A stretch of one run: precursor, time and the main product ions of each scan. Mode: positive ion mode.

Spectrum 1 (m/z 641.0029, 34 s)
#1 (540.0049 67)
#2 (562.0046 65)
#3 (582.0207 87)
#4 (602.0243 1000)
#5 (603.0261 104)
#6 (604.0286 46)
#7 (622.0283 43)
#8 (637.9668 60)

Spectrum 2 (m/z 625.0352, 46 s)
#1 (540.0059 104)
#2 (622.0292 1000)
#3 (623.0319 176)

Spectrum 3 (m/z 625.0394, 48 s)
#1 (477.9884 41)
#2 (540.0055 106)
#3 (622.0291 1000)
#4 (623.0320 174)

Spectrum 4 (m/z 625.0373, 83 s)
#1 (540.0054 102)
#2 (622.0293 1000)
#3 (623.0315 179)

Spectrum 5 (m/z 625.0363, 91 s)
#1 (540.0057 100)
#2 (622.0290 1000)
#3 (623.0317 173)

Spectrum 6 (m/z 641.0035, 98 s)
#1 (518.0045 84)
#2 (540.0090 107)
#3 (582.0134 48)
#4 (602.0192 1000)
#5 (603.0186 134)
#6 (637.9752 104)
#7 (641.0093 96)

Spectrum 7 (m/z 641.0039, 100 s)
#1 (393.9667 51)
#2 (477.9887 60)
#3 (518.0040 61)
#4 (540.0037 89)
#5 (582.0148 101)
#6 (602.0228 1000)
#7 (603.0212 138)
#8 (637.9827 50)
#9 (641.0044 80)

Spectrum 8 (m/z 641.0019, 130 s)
#1 (540.0137 56)
#2 (582.0143 112)
#3 (602.0215 1000)
#4 (603.0280 179)
#5 (637.9739 76)
#6 (641.0085 89)

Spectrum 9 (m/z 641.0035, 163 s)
#1 (540.0052 79)
#2 (562.0128 55)
#3 (582.0113 141)
#4 (601.9503 42)
#5 (602.0219 1000)
#6 (603.0313 93)
#7 (617.9654 56)
#8 (622.0317 78)
#9 (637.9753 47)
#10 (640.9944 72)

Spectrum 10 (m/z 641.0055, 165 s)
#1 (393.9750 58)
#2 (518.0051 58)
#3 (540.0035 84)
#4 (542.0087 47)
#5 (582.0175 133)
#6 (602.0233 1000)
#7 (603.0284 219)
#8 (622.0273 83)
#9 (637.9751 48)
#10 (641.0144 90)

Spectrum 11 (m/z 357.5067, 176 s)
#1 (244.1163 135)
#2 (271.1420 1000)
#3 (272.1410 184)

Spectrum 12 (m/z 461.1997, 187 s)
#1 (459.1843 185)
#2 (461.2005 1000)

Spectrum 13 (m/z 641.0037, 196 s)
#1 (393.9715 52)
#2 (518.0070 82)
#3 (539.9997 57)
#4 (582.0137 130)
#5 (602.0226 1000)
#6 (603.0238 114)
#7 (622.0297 47)
#8 (637.9607 54)
#9 (641.0053 78)

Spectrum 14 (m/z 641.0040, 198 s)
#1 (517.9966 50)
#2 (540.0079 66)
#3 (582.0132 52)
#4 (602.0217 1000)
#5 (603.0279 241)
#6 (622.0287 123)
#7 (637.9774 63)
#8 (641.0055 55)

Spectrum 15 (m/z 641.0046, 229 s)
#1 (333.0617 1000)
#2 (334.0608 127)
#3 (335.0561 49)
#4 (540.0055 60)
#5 (562.0184 54)
#6 (582.0173 66)
#7 (602.0212 533)
#8 (603.0179 67)
#9 (622.0339 112)

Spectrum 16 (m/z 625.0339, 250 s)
#1 (540.0056 107)
#2 (622.0292 1000)
#3 (623.0320 173)

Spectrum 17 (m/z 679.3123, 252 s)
#1 (622.0308 47)
#2 (679.3154 1000)

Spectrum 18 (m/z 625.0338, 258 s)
#1 (540.0059 103)
#2 (622.0293 1000)
#3 (623.0318 176)

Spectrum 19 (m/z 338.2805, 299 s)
#1 (97.0790 31)
#2 (116.0735 41)
#3 (125.1067 31)
#4 (142.0877 65)
#5 (154.1317 56)
#6 (166.1331 86)
#7 (167.1344 27)
#8 (226.1549 577)
#9 (227.1587 45)
#10 (338.2797 1000)

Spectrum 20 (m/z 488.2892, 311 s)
#1 (403.2326 170)
#2 (488.2893 1000)

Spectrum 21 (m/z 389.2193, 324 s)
#1 (297.4857 33)
#2 (389.2205 1000)

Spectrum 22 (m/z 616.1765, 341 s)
#1 (393.9711 57)
#2 (415.9721 47)
#3 (475.9972 58)
#4 (477.9899 57)
#5 (540.0065 214)
#6 (557.1608 283)
#7 (558.0181 83)
#8 (558.1658 126)
#9 (614.1823 69)
#10 (616.1771 1000)

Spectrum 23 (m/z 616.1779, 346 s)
#1 (477.9881 15)
#2 (498.1485 18)
#3 (540.0090 44)
#4 (555.1622 16)
#5 (556.1727 14)
#6 (557.1645 342)
#7 (558.1665 141)
#8 (559.1710 22)
#9 (614.1810 73)
#10 (616.1775 1000)

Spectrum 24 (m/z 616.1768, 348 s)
#1 (477.9896 17)
#2 (540.0056 34)
#3 (555.1706 20)
#4 (557.1636 328)
#5 (558.0129 16)
#6 (558.1684 108)
#7 (559.1646 25)
#8 (614.1825 68)
#9 (616.1776 1000)

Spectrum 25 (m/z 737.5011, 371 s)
#1 (184.0743 86)
#2 (737.5042 1000)

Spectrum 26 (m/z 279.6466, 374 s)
#1 (104.1069 556)
#2 (112.9917 213)
#3 (125.0001 212)
#4 (130.9997 202)
#5 (136.9301 235)
#6 (149.0135 220)
#7 (154.9421 200)
#8 (184.0726 1000)
#9 (198.9672 310)
#10 (216.9786 363)

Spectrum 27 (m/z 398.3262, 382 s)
#1 (60.0848 40)
#2 (85.0293 1000)
#3 (86.0334 81)
#4 (135.1174 41)
#5 (144.1003 122)
#6 (296.2948 390)
#7 (297.2980 109)
#8 (339.2505 65)
#9 (340.2489 46)
#10 (398.3242 713)

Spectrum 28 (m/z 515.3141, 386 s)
#1 (86.0975 62)
#2 (104.1074 461)
#3 (146.9816 176)
#4 (184.0729 43)
#5 (313.2737 240)
#6 (459.2481 1000)
#7 (460.2522 139)
#8 (478.3291 93)
#9 (515.3127 45)

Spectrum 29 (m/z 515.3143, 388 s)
#1 (86.0975 70)
#2 (104.1070 399)
#3 (146.9818 161)
#4 (313.2729 212)
#5 (459.2488 1000)
#6 (460.2525 123)

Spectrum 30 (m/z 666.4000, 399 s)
#1 (125.0006 48)
#2 (184.0734 1000)
#3 (622.0297 168)
#4 (666.4062 87)

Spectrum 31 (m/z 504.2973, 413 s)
#1 (102.0918 102)
#2 (283.2628 1000)
#3 (284.2669 202)
#4 (380.3180 44)
#5 (504.2959 221)

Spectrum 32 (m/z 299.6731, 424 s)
#1 (104.1066 432)
#2 (112.9919 177)
#3 (131.0000 246)
#4 (136.9297 198)
#5 (149.0100 202)
#6 (180.9571 187)
#7 (184.0730 1000)
#8 (198.9658 269)
#9 (216.9746 231)
#10 (228.9780 198)

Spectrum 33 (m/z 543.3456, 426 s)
#1 (104.1066 402)
#2 (146.9827 199)
#3 (341.3039 181)
#4 (487.2796 1000)
#5 (488.2852 175)

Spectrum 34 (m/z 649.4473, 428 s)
#1 (184.0727 730)
#2 (185.0773 45)
#3 (649.4485 1000)

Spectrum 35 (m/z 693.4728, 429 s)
#1 (184.0726 1000)
#2 (185.0758 73)
#3 (693.4760 328)

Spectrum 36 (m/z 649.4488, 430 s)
#1 (184.0724 1000)
#2 (185.0750 52)
#3 (463.3114 67)
#4 (511.3601 40)
#5 (587.2812 50)
#6 (588.3025 52)
#7 (647.6984 43)
#8 (649.4522 742)

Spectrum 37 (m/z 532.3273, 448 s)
#1 (102.0919 67)
#2 (311.2933 1000)
#3 (312.2985 185)
#4 (408.3441 146)
#5 (532.3284 350)

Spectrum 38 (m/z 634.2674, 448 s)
#1 (184.0725 81)
#2 (204.0287 125)
#3 (311.2942 1000)
#4 (312.2972 215)
#5 (368.3514 164)
#6 (510.2847 326)
#7 (511.2863 99)
#8 (634.2666 385)

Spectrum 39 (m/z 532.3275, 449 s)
#1 (102.0914 103)
#2 (311.2941 1000)
#3 (312.2972 238)
#4 (408.3442 74)
#5 (532.3271 354)

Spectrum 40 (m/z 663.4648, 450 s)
#1 (184.0726 113)
#2 (185.0787 12)
#3 (311.2901 16)
#4 (622.0331 24)
#5 (663.4662 1000)

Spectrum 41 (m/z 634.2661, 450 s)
#1 (142.9371 66)
#2 (184.0730 299)
#3 (204.0288 124)
#4 (311.2934 1000)
#5 (312.2969 245)
#6 (368.3499 216)
#7 (510.2816 337)
#8 (511.2880 72)
#9 (634.2663 557)

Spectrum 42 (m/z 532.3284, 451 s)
#1 (102.0915 119)
#2 (311.2942 1000)
#3 (312.2984 207)
#4 (408.3456 79)
#5 (532.3286 319)

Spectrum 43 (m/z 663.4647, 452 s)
#1 (184.0728 226)
#2 (622.0303 58)
#3 (663.4658 1000)

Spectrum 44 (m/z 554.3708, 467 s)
#1 (184.0733 146)
#2 (340.3177 110)
#3 (554.3742 1000)

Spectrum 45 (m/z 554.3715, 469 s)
#1 (184.0750 75)
#2 (299.1864 36)
#3 (455.3199 38)
#4 (554.3752 1000)

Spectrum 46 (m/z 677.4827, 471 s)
#1 (184.0732 675)
#2 (677.4810 1000)

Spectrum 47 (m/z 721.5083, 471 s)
#1 (184.0715 413)
#2 (519.2620 69)
#3 (520.2659 54)
#4 (721.5063 1000)

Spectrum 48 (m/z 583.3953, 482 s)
#1 (184.0763 39)
#2 (475.9897 32)
#3 (483.3703 34)
#4 (519.2571 44)
#5 (558.0162 133)
#6 (583.3933 1000)

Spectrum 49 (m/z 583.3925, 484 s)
#1 (184.8879 45)
#2 (242.8452 30)
#3 (252.8749 28)
#4 (483.3678 43)
#5 (580.3890 40)
#6 (583.3952 1000)

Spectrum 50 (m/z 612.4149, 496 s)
#1 (612.3436 39)
#2 (612.4160 1000)

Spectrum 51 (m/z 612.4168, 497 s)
#1 (184.0732 36)
#2 (612.4143 1000)

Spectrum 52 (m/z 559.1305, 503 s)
#1 (90.9800 55)
#2 (158.9632 75)
#3 (184.8846 85)
#4 (216.9209 128)
#5 (223.0612 55)
#6 (226.9523 77)
#7 (339.3221 76)
#8 (357.0647 79)
#9 (557.3580 67)
#10 (559.1307 1000)

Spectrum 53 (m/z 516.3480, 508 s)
#1 (184.8875 90)
#2 (516.3453 1000)

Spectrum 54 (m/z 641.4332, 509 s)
#1 (158.9639 39)
#2 (184.0744 27)
#3 (639.4070 32)
#4 (641.4375 1000)

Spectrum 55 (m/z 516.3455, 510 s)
#1 (184.8885 105)
#2 (516.3465 1000)

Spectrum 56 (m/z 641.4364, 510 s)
#1 (184.0733 33)
#2 (639.3958 26)
#3 (641.4354 1000)

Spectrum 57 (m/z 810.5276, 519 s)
#1 (146.9806 59)
#2 (184.0724 1000)
#3 (185.0755 48)
#4 (627.4592 480)
#5 (628.4625 207)
#6 (629.4709 61)
#7 (751.4509 342)
#8 (752.4575 161)
#9 (753.4631 62)
#10 (810.5269 332)

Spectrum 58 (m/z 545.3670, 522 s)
#1 (184.8894 25)
#2 (505.2719 34)
#3 (545.3669 1000)

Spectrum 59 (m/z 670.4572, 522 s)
#1 (184.0721 46)
#2 (184.8894 25)
#3 (226.9516 44)
#4 (622.0265 53)
#5 (623.0300 46)
#6 (670.4568 1000)

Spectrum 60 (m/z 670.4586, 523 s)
#1 (117.0903 42)
#2 (158.9655 19)
#3 (184.0743 43)
#4 (233.1741 19)
#5 (622.0365 62)
#6 (623.0320 19)
#7 (670.4584 1000)

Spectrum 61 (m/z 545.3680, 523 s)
#1 (184.8894 55)
#2 (545.3681 1000)

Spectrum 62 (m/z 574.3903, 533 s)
#1 (158.9639 51)
#2 (184.8863 39)
#3 (346.7845 61)
#4 (553.3621 39)
#5 (572.0334 54)
#6 (574.3885 1000)

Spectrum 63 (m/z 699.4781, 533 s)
#1 (158.9632 96)
#2 (184.0748 50)
#3 (184.8893 57)
#4 (226.9493 214)
#5 (252.8776 37)
#6 (294.9390 45)
#7 (362.9222 60)
#8 (699.4758 1000)

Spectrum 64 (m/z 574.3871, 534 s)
#1 (184.8892 31)
#2 (226.9513 20)
#3 (346.7849 31)
#4 (553.3608 21)
#5 (574.3886 1000)

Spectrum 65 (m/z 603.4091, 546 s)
#1 (90.9780 33)
#2 (128.9510 25)
#3 (158.9662 27)
#4 (226.9492 51)
#5 (265.9607 31)
#6 (600.7323 105)
#7 (601.0696 138)
#8 (601.3937 55)
#9 (601.7367 47)
#10 (603.4106 1000)

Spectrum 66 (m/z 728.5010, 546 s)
#1 (90.9800 31)
#2 (158.9653 35)
#3 (184.0733 180)
#4 (226.9525 78)
#5 (252.8791 46)
#6 (320.8626 108)
#7 (388.8474 69)
#8 (456.8371 36)
#9 (728.4988 1000)

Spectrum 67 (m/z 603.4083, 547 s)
#1 (129.9870 22)
#2 (158.9637 25)
#3 (184.0728 22)
#4 (184.8879 24)
#5 (226.9509 30)
#6 (265.9605 22)
#7 (582.3884 21)
#8 (600.7307 45)
#9 (601.0626 52)
#10 (603.4103 1000)

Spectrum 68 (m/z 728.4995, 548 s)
#1 (184.0735 94)
#2 (184.8925 28)
#3 (226.9497 100)
#4 (252.8737 72)
#5 (320.8629 134)
#6 (388.8474 41)
#7 (726.5181 27)
#8 (728.4987 1000)

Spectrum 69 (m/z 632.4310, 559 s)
#1 (90.9773 31)
#2 (158.9640 109)
#3 (226.9509 273)
#4 (320.8670 13)
#5 (362.9224 19)
#6 (571.3771 38)
#7 (572.3751 20)
#8 (629.4097 16)
#9 (629.7479 15)
#10 (632.4318 1000)

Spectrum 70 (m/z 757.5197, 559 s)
#1 (158.9618 73)
#2 (184.0719 303)
#3 (216.9203 35)
#4 (226.9492 164)
#5 (265.9641 33)
#6 (352.7971 34)
#7 (352.8937 50)
#8 (420.8836 46)
#9 (757.5202 1000)

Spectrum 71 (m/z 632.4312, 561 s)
#1 (90.9763 53)
#2 (158.9634 132)
#3 (226.9503 275)
#4 (252.8746 15)
#5 (571.3705 70)
#6 (572.3723 18)
#7 (629.4025 23)
#8 (629.7452 18)
#9 (630.4359 16)
#10 (632.4307 1000)

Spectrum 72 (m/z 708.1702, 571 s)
#1 (90.9790 95)
#2 (129.9883 95)
#3 (158.9635 205)
#4 (184.0739 272)
#5 (200.9491 211)
#6 (216.9198 117)
#7 (226.9504 637)
#8 (265.9635 153)
#9 (688.4632 90)
#10 (708.1645 1000)

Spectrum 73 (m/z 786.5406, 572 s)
#1 (129.9871 36)
#2 (158.9641 76)
#3 (184.0730 176)
#4 (218.9195 32)
#5 (226.9519 191)
#6 (243.9421 51)
#7 (388.8494 47)
#8 (446.8087 43)
#9 (605.5483 47)
#10 (786.5429 1000)

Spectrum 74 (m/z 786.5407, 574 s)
#1 (158.9642 55)
#2 (162.9852 25)
#3 (184.0720 113)
#4 (216.9184 30)
#5 (226.9496 217)
#6 (243.9384 51)
#7 (605.5546 28)
#8 (766.4896 35)
#9 (784.4822 32)
#10 (786.5401 1000)

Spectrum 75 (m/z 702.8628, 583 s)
#1 (90.9756 100)
#2 (158.9642 198)
#3 (184.0732 625)
#4 (185.0743 49)
#5 (216.9214 71)
#6 (226.9509 1000)
#7 (265.9594 55)
#8 (294.9388 70)
#9 (362.9235 156)
#10 (430.9117 63)

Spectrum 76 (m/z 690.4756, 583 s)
#1 (158.9620 59)
#2 (200.9525 28)
#3 (216.9224 92)
#4 (218.9215 37)
#5 (226.9510 191)
#6 (265.9616 28)
#7 (282.2786 63)
#8 (352.7995 24)
#9 (352.9009 32)
#10 (690.4735 1000)

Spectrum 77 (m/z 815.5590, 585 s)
#1 (90.9764 39)
#2 (158.9646 53)
#3 (184.0726 181)
#4 (216.9221 73)
#5 (226.9489 225)
#6 (320.8584 33)
#7 (815.5618 1000)

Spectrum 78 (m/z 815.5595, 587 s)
#1 (90.9768 34)
#2 (158.9652 89)
#3 (184.0721 113)
#4 (216.9203 80)
#5 (226.9493 177)
#6 (265.9633 31)
#7 (352.9036 36)
#8 (410.8532 43)
#9 (812.5195 27)
#10 (815.5645 1000)

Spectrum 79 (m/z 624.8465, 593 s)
#1 (540.0060 105)
#2 (622.0282 1000)
#3 (623.0317 164)

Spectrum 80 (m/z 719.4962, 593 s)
#1 (90.9762 94)
#2 (158.9657 101)
#3 (216.9214 88)
#4 (226.9513 439)
#5 (243.9418 88)
#6 (265.9629 57)
#7 (320.8612 85)
#8 (378.8164 60)
#9 (717.8134 73)
#10 (719.4952 1000)

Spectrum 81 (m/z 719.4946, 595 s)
#1 (158.9640 68)
#2 (184.0725 38)
#3 (216.9222 56)
#4 (226.9513 136)
#5 (243.9382 55)
#6 (252.8745 64)
#7 (265.9615 29)
#8 (320.8611 54)
#9 (717.1485 27)
#10 (719.4951 1000)

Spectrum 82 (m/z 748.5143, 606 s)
#1 (90.9742 87)
#2 (157.1219 46)
#3 (158.9657 126)
#4 (200.9507 86)
#5 (216.9221 165)
#6 (226.9524 350)
#7 (243.9409 58)
#8 (265.9592 59)
#9 (746.5039 61)
#10 (748.5145 1000)

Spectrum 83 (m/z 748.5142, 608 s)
#1 (158.9644 91)
#2 (200.9511 43)
#3 (216.9222 74)
#4 (226.9495 193)
#5 (265.9601 46)
#6 (352.7965 35)
#7 (746.1761 34)
#8 (746.5037 58)
#9 (746.8358 43)
#10 (748.5143 1000)

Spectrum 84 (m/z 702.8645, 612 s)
#1 (90.9772 99)
#2 (158.9634 253)
#3 (226.9510 1000)
#4 (227.9553 53)
#5 (265.9655 60)
#6 (294.9393 56)
#7 (362.9240 145)

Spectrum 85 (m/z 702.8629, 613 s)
#1 (90.9768 43)
#2 (158.9639 277)
#3 (226.9513 1000)
#4 (227.9523 42)
#5 (265.9600 75)
#6 (294.9365 62)
#7 (362.9255 101)
#8 (430.9119 40)

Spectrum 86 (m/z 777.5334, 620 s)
#1 (90.9771 132)
#2 (129.9862 158)
#3 (158.9629 160)
#4 (184.0740 209)
#5 (200.9500 146)
#6 (216.9237 163)
#7 (226.9503 447)
#8 (265.9598 238)
#9 (352.8989 85)
#10 (777.5350 1000)

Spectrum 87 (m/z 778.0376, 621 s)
#1 (158.9642 100)
#2 (184.0735 135)
#3 (200.9507 83)
#4 (216.9214 148)
#5 (218.9211 44)
#6 (226.9515 357)
#7 (243.9388 67)
#8 (265.9604 88)
#9 (775.5137 51)
#10 (778.0412 1000)

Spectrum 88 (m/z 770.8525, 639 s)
#1 (90.9776 90)
#2 (129.9859 47)
#3 (158.9639 130)
#4 (226.9506 1000)
#5 (265.9605 93)
#6 (294.9378 74)
#7 (362.9266 223)
#8 (430.9159 71)

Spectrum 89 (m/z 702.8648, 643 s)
#1 (90.9756 63)
#2 (158.9633 198)
#3 (226.9510 1000)
#4 (265.9625 72)
#5 (294.9382 81)
#6 (362.9254 154)
#7 (430.9123 50)

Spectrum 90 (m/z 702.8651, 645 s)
#1 (90.9778 59)
#2 (129.9880 42)
#3 (158.9635 241)
#4 (216.9200 46)
#5 (226.9507 1000)
#6 (265.9642 57)
#7 (294.9369 69)
#8 (362.9227 124)
#9 (430.9132 76)

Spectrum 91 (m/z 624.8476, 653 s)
#1 (216.9232 42)
#2 (226.9487 72)
#3 (540.0065 114)
#4 (622.0287 1000)
#5 (623.0325 171)

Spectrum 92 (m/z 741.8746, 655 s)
#1 (129.9871 317)
#2 (158.9631 238)
#3 (197.9719 96)
#4 (226.9512 874)
#5 (265.9633 1000)
#6 (266.9664 90)
#7 (362.9264 161)
#8 (401.9349 97)
#9 (430.9097 73)
#10 (469.9199 78)

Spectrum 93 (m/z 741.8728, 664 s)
#1 (90.9767 93)
#2 (129.9883 226)
#3 (158.9623 229)
#4 (197.9746 84)
#5 (226.9511 883)
#6 (265.9619 1000)
#7 (266.9669 77)
#8 (362.9242 242)
#9 (401.9330 185)
#10 (430.9101 76)

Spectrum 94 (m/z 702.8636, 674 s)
#1 (90.9772 82)
#2 (158.9631 277)
#3 (226.9503 1000)
#4 (265.9613 55)
#5 (294.9374 70)
#6 (362.9255 204)
#7 (430.9123 61)

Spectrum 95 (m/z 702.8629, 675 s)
#1 (90.9774 71)
#2 (158.9635 282)
#3 (226.9505 1000)
#4 (294.9382 63)
#5 (362.9257 141)
#6 (430.9133 80)

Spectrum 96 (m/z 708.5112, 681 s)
#1 (129.9884 202)
#2 (226.9520 439)
#3 (265.9614 347)
#4 (495.2654 720)
#5 (551.3273 733)
#6 (552.3342 375)
#7 (607.3916 1000)
#8 (608.3979 480)
#9 (663.4559 730)
#10 (664.4544 404)

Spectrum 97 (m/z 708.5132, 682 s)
#1 (226.9501 204)
#2 (265.9643 170)
#3 (495.2656 662)
#4 (496.2671 201)
#5 (551.3279 882)
#6 (552.3369 309)
#7 (607.3922 1000)
#8 (608.3934 464)
#9 (663.4555 861)
#10 (664.4593 336)

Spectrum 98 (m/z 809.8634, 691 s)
#1 (129.9895 93)
#2 (158.9636 216)
#3 (197.9720 82)
#4 (226.9504 881)
#5 (265.9612 1000)
#6 (266.9632 93)
#7 (362.9258 179)
#8 (401.9360 229)
#9 (430.9143 112)
#10 (469.9256 160)

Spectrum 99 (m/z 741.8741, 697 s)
#1 (129.9882 135)
#2 (158.9646 201)
#3 (197.9743 146)
#4 (200.9533 108)
#5 (226.9514 908)
#6 (265.9623 1000)
#7 (266.9634 130)
#8 (362.9246 88)
#9 (401.9334 91)
#10 (469.9271 75)

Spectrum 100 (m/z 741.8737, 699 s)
#1 (129.9874 229)
#2 (158.9635 186)
#3 (197.9761 105)
#4 (226.9515 1000)
#5 (265.9625 914)
#6 (266.9644 76)
#7 (294.9354 69)
#8 (401.9365 109)
#9 (430.9053 61)
#10 (469.9285 66)

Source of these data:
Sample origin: Mus musculus
Acquired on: impact
Preparation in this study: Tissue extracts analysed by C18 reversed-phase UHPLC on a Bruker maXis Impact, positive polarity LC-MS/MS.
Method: C18 RP-UHPLC positive maXis Impact
Treatment: GBS colonization
Material: vagina
